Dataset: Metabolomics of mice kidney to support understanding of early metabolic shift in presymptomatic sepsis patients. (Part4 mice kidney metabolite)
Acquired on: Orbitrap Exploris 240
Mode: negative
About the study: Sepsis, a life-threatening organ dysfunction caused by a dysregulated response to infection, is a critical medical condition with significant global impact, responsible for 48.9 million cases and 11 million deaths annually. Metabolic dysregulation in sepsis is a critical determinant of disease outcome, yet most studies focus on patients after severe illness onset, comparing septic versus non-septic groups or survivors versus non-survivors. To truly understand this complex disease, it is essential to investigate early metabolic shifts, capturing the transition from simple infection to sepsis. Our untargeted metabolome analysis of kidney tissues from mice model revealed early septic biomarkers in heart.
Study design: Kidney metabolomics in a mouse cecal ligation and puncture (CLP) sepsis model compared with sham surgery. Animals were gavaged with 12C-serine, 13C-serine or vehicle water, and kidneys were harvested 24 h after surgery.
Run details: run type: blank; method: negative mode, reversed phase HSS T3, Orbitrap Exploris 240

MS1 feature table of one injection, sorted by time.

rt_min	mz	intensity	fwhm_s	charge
13.55	83.952	3.7e4	22	-
13.55	244.884	3.7e4	23	-
13.55	164.836	2.9e4	11	-
13.55	305.860	2.8e4	8	-
13.56	641.776	2.7e4	6	-
13.57	263.866	4.9e4	113	-
13.57	180.879	4.8e4	27	-
13.57	176.949	4.3e4	49	-
13.57	212.882	3.5e4	20	-
13.57	157.968	3.4e4	7	-
13.59	498.850	3.3e4	7	-
13.59	280.869	3.2e4	10	-
13.59	136.984	3.2e4	14	-
13.59	294.879	2.6e4	6	-
13.60	334.907	4.0e4	5	-
13.60	199.805	2.8e4	5	-
13.61	248.805	3.8e4	4	-
13.61	117.913	3.7e4	15	-
13.61	478.777	3.5e4	7	-
13.61	254.891	3.5e4	11	-
13.61	102.957	3.4e4	19	-
13.62	308.864	3.7e4	5	-
13.62	242.839	3.0e4	5	-
13.62	522.776	2.3e4	5	-
13.63	188.888	2.7e4	4	-
13.63	170.833	2.7e4	9	-
13.63	122.905	2.5e4	7	-
13.64	212.921	5.2e4	11	-
13.64	218.817	4.5e4	45	-
13.64	669.749	3.5e4	7	-
13.64	654.806	3.2e4	16	-
13.64	305.860	3.1e4	4	-
13.64	306.925	2.3e4	4	-
13.65	312.850	4.2e4	7	-
13.65	349.860	4.2e4	4	-
13.65	191.932	3.4e4	17	-
13.65	673.706	3.1e4	9	-
13.65	538.801	2.7e4	10	-
13.66	181.862	4.2e4	7	-
13.66	544.819	3.1e4	14	-
13.67	468.816	4.3e4	27	-
13.67	393.894	3.3e4	11	-
13.67	182.903	3.3e4	4	-
13.67	245.856	3.2e4	7	-
13.67	464.163	3.1e4	7	-
13.67	216.869	2.5e4	9	-
13.69	190.888	4.4e4	15	-
13.69	611.717	3.8e4	5	-
13.69	650.869	2.8e4	8	-
13.69	167.924	2.5e4	7	-
13.70	153.900	4.5e4	56	-
13.70	688.752	3.7e4	12	-
13.70	344.864	3.6e4	5	-
13.70	622.760	3.5e4	19	-
13.70	147.935	3.1e4	41	-
13.70	471.837	2.9e4	8	-
13.70	306.909	2.4e4	6	-
13.71	519.778	2.9e4	8	-
13.71	166.994	2.5e4	7	-
13.72	98.907	3.6e4	8	-
13.72	221.848	2.9e4	7	-
13.72	526.810	2.7e4	6	-
13.72	184.890	2.4e4	5	-
13.73	231.871	3.0e4	12	-
13.74	232.840	4.3e4	150	-
13.74	384.874	3.4e4	3	-
13.74	215.973	3.1e4	5	-
13.74	96.960	2.8e4	6	-
13.75	304.909	4.7e4	10	-
13.75	624.804	3.3e4	7	-
13.75	181.907	2.6e4	13	-
13.76	673.742	4.6e4	76	-
13.76	215.922	4.0e4	11	-
13.76	128.871	2.3e4	5	-
13.77	100.929	4.9e4	13	-
13.77	181.862	4.9e4	5	-
13.77	486.787	4.7e4	168	-
13.77	202.858	4.7e4	3	-
13.77	202.867	4.3e4	13	-
13.77	311.843	4.0e4	9	-
13.77	330.899	3.9e4	81	-
13.77	195.811	3.8e4	10	-
13.77	242.839	3.6e4	7	-
13.77	325.906	2.9e4	15	-
13.77	334.907	2.9e4	15	-
13.77	672.781	2.6e4	4	-
13.78	604.792	4.1e4	15	-
13.78	611.718	4.0e4	10	-
13.78	203.074	3.8e4	7	-
13.78	793.691	3.4e4	5	-
13.78	471.837	3.2e4	9	-
13.78	673.706	3.0e4	8	-
13.78	289.895	2.4e4	10	-
13.79	182.902	3.4e4	7	-
13.79	493.820	3.2e4	8	-
13.79	164.836	2.9e4	3	-
13.79	280.869	2.5e4	5	-
13.81	244.884	4.5e4	8	-
13.81	251.938	3.4e4	6	-
13.81	654.720	3.3e4	19	-
13.81	518.831	3.2e4	8	-
13.81	290.890	3.1e4	24	-
13.81	167.924	2.9e4	5	-
13.82	133.904	3.3e4	15	-
13.83	136.984	3.4e4	21	-
13.83	157.968	2.5e4	7	-
13.84	176.949	3.8e4	10	-
13.84	494.815	3.6e4	9	-
13.84	624.755	3.6e4	16	-
13.84	144.910	3.3e4	4	-
13.84	128.950	3.2e4	11	-
13.84	778.711	3.2e4	11	-
13.84	155.866	2.9e4	10	-
13.85	654.805	3.8e4	7	-
13.86	130.940	3.5e4	43	-
13.86	610.810	3.2e4	9	-
13.86	212.882	3.0e4	8	-
13.86	92.920	3.0e4	22	-
13.86	190.923	3.0e4	16	-
13.86	232.840	2.7e4	3	-
13.86	605.757	2.6e4	7	-
13.87	257.920	3.8e4	11	-
13.87	237.824	3.6e4	11	-
13.87	353.854	2.5e4	5	-
13.87	193.839	2.5e4	6	-
13.88	594.838	4.0e4	24	-
13.88	482.811	3.9e4	30	-
13.88	219.846	3.9e4	11	-
13.88	110.976	3.5e4	16	-
13.88	187.098	2.7e4	10	-
13.88	437.814	2.7e4	4	-
13.88	464.163	2.3e4	11	-
13.89	463.891	3.7e4	11	-
13.89	305.860	3.6e4	26	-
13.89	579.813	3.4e4	13	-
13.89	468.817	3.0e4	10	-
13.90	230.905	3.2e4	11	-
13.90	215.876	2.7e4	6	-
13.91	178.961	3.8e4	13	-
13.91	544.819	3.6e4	10	-
13.91	325.907	3.1e4	7	-
13.91	170.833	2.8e4	19	-
13.93	190.888	4.5e4	14	-
13.93	75.009	4.0e4	9	-
13.93	489.827	3.6e4	12	-
13.93	554.719	3.6e4	36	-
13.93	188.888	3.0e4	7	-
13.93	203.844	2.5e4	5	-
13.94	202.867	5.1e4	10	-
13.94	100.929	4.3e4	8	-
13.94	215.846	4.0e4	7	-
13.94	210.916	4.0e4	32	-
13.94	175.924	3.6e4	5	-
13.94	287.835	3.5e4	13	-
13.94	531.756	3.1e4	9	-
13.94	303.812	3.0e4	6	-
13.94	243.809	2.7e4	7	-
13.94	83.952	2.4e4	5	-
13.94	421.842	2.4e4	5	-
13.95	480.811	4.6e4	92	-
13.95	161.894	4.6e4	65	-
13.95	195.811	3.9e4	13	-
13.95	292.869	3.7e4	7	-
13.95	311.843	3.7e4	7	-
13.95	393.894	3.5e4	7	-
13.95	202.857	3.5e4	3	-
13.95	149.004	3.0e4	7	-
13.95	205.014	3.0e4	10	-
13.96	557.871	4.3e4	66	-
13.96	676.797	3.7e4	7	-
13.96	344.864	3.3e4	9	-
13.96	270.971	2.7e4	5	-
13.97	248.922	2.8e4	5	-
13.97	673.704	2.7e4	6	-
13.98	402.867	4.0e4	28	-
13.98	335.881	2.6e4	10	-
13.99	212.921	5.3e4	43	-
13.99	178.911	5.0e4	30	-
13.99	312.172	4.8e4	46	-
13.99	191.946	3.6e4	38	-
13.99	424.911	2.6e4	5	-
13.99	605.757	2.6e4	7	-
14.00	175.910	4.2e4	102	-
14.00	239.870	4.0e4	138	-
14.00	187.861	3.2e4	21	-
14.00	244.884	3.0e4	10	-
14.00	200.852	2.3e4	7	-
14.01	141.936	3.1e4	11	-
14.01	493.819	2.8e4	14	-
14.01	276.896	2.5e4	5	-
14.02	221.848	2.8e4	9	-
14.04	319.890	3.8e4	12	-
14.04	598.855	3.8e4	28	-
14.04	110.976	3.8e4	7	-
14.04	218.868	3.3e4	8	-
14.04	228.897	2.5e4	8	-
14.05	597.790	5.3e4	43	-
14.05	172.909	3.9e4	12	-
14.05	525.772	3.7e4	12	-
14.05	552.794	3.5e4	7	-
